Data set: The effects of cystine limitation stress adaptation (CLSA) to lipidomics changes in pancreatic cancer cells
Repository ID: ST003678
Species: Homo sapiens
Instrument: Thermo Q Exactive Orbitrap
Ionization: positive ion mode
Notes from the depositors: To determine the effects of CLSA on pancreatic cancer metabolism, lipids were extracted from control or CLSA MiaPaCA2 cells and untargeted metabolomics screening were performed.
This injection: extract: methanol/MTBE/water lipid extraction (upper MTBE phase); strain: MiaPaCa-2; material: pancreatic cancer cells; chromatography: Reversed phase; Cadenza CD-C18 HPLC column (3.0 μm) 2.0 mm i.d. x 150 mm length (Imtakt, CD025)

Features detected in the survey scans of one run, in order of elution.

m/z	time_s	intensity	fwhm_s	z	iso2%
838.6696	1422	1.1e6	14	-	-
871.7371	1422	9.0e5	14	-	-
921.7120	1422	8.6e5	10	-	-
329.0052	1422	7.8e5	96	-	-
154.1591	1422	7.7e5	21	-	-
920.7099	1422	5.8e5	38	-	-
600.5565	1427	2.1e6	12	-	-
784.6215	1427	2.1e6	12	1	-
808.6217	1427	1.6e6	10	-	-
746.6059	1427	1.1e6	16	-	-
358.2588	1427	1.0e6	117	-	-
786.5998	1427	3.7e5	38	-	-
826.6314	1431	3.1e6	19	1	15
824.6162	1431	2.4e6	13	1	-
344.2432	1431	1.2e6	122	1	-
464.2857	1431	6.9e5	20	-	-
782.6063	1431	6.8e5	16	-	-
761.5890	1431	6.7e5	19	-	-
375.2574	1431	5.5e5	13	-	-
386.2901	1431	5.4e5	38	-	-
348.2745	1431	5.1e5	35	-	-
260.1857	1431	5.0e5	71	-	-
361.2416	1431	4.6e5	17	-	-
434.3117	1431	4.4e5	17	-	-
734.5685	1431	4.2e5	23	-	-
157.0860	1431	4.1e5	20	-	-
732.5552	1431	3.7e5	26	-	-
154.1421	1431	3.6e5	105	-	-
524.3073	1431	3.5e5	27	-	-
478.3383	1431	3.3e5	27	-	-
832.6636	1434	5.2e6	13	1	-
876.6844	1434	3.3e6	13	1	-
792.6723	1434	2.2e6	13	-	-
771.6375	1434	2.2e6	10	-	-
869.7558	1434	1.9e6	13	-	-
883.7708	1434	1.5e6	13	-	-
968.7015	1434	9.4e5	13	-	-
670.5773	1434	8.8e5	20	-	-
419.2836	1434	8.5e5	116	-	-
506.3330	1434	8.0e5	97	-	-
450.2700	1434	7.9e5	114	-	-
796.6650	1434	5.6e5	13	-	-
328.2483	1434	5.2e5	48	-	-
396.2231	1434	5.1e5	26	-	-
480.3173	1434	5.0e5	29	-	-
566.3538	1434	4.4e5	58	-	-
367.3360	1434	4.0e5	13	-	-
378.3002	1434	3.9e5	36	-	-
421.2629	1434	3.8e5	22	-	-
562.3591	1434	3.7e5	23	-	-
452.2858	1434	3.5e5	65	-	-
666.6400	1437	1.3e6	13	-	-
260.1493	1437	1.0e6	81	-	-
463.3097	1437	7.7e5	116	-	-
316.2483	1437	7.0e5	42	-	-
448.3270	1437	5.5e5	20	-	-
403.2888	1437	5.3e5	33	-	-
882.6937	1437	5.2e5	17	-	-
344.2796	1437	4.0e5	27	-	-
227.1278	1437	3.7e5	163	-	-
377.2721	1437	3.5e5	26	-	-
872.6376	1441	5.0e6	17	1	16
674.6079	1441	2.8e6	13	-	-
624.5926	1441	1.9e6	17	1	-
758.7018	1441	1.1e6	13	-	-
836.6988	1441	9.6e5	13	-	-
708.6855	1441	9.1e5	13	-	-
720.5898	1441	6.8e5	32	-	-
852.6464	1441	6.5e5	23	1	-
211.1331	1441	4.2e5	29	-	-
744.5906	1441	4.0e5	17	-	-
478.2648	1441	3.4e5	22	-	-
809.6513	1444	2.8e6	13	-	-
856.6792	1444	2.3e6	16	1	-
846.6735	1444	2.2e6	13	1	-
811.6413	1444	1.9e6	16	-	-
762.6372	1444	1.7e6	17	1	-
832.6216	1444	6.6e5	13	-	-
438.2700	1444	4.3e5	68	-	-
735.7335	1447	2.5e6	13	1	-
904.7158	1447	2.1e6	16	1	-
827.7027	1447	1.0e6	13	-	-
974.7511	1447	1.0e6	13	-	-
721.7183	1447	1.0e6	13	-	-
364.2567	1447	7.4e5	26	-	-
188.1282	1447	7.0e5	77	-	-
215.1279	1447	5.0e5	84	-	-
550.3591	1447	4.3e5	27	-	-
338.2174	1447	4.3e5	61	-	-
581.5507	1451	4.7e6	16	1	-
654.6399	1451	4.5e6	13	1	-
668.6553	1451	3.8e6	13	1	14
652.6718	1451	3.7e6	13	1	-
666.6870	1451	2.5e6	13	-	-
944.7102	1451	2.3e6	13	1	-
603.5325	1451	2.0e6	13	-	-
746.6048	1451	1.3e6	20	1	-
332.2431	1451	1.2e6	120	-	-
830.6621	1451	1.1e6	26	1	-
563.5381	1451	7.5e5	13	-	-
